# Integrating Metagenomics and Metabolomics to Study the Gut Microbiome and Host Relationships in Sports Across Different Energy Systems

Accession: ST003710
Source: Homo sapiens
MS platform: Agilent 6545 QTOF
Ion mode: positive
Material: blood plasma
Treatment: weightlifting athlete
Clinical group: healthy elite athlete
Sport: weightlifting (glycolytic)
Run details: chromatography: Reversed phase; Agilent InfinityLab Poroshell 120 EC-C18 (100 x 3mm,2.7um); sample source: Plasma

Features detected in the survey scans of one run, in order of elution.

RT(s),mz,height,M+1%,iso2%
459,251.128,3.5e3,-,-
460,207.175,2.2e3,-,-
460,353.267,1.2e3,-,-
461,488.298,6.3e3,-,-
461,432.311,3.3e3,38,-
461,337.253,3.1e3,-,-
461,450.321,2.5e3,-,-
461,414.299,2.3e3,-,-
461,520.235,1.6e3,-,-
461,643.379,1.4e3,-,-
462,626.353,2.1e3,37,-
462,266.247,2.1e3,-,-
462,210.185,1.7e3,-,-
463,585.375,1.1e3,-,-
463,123.117,1.1e3,-,-
467,93.984,1.8e3,-,-
467,805.068,1.1e3,-,-
468,177.128,3.0e3,-,-
468,160.061,1.2e3,-,-
468,269.175,1.1e3,-,-
469,585.272,3.0e3,-,-
469,149.024,2.8e3,17,-
469,340.249,1.8e3,-,-
469,664.260,1.4e3,-,-
469,737.291,1.3e3,-,-
471,112.099,1.3e3,-,-
472,85.945,1.7e3,-,-
472,144.102,1.6e3,-,-
472,128.950,1.1e3,-,-
473,198.185,4.9e3,-,-
473,275.200,4.6e3,17,-
473,233.190,4.2e3,-,-
473,249.222,2.0e3,29,-
473,349.179,1.3e3,-,-
474,360.275,4.0e3,-,-
475,399.325,1.3e3,-,-
476,829.951,2.3e3,-,-
477,646.417,1.6e3,-,-
477,347.222,1.6e3,-,-
478,281.051,3.0e3,-,-
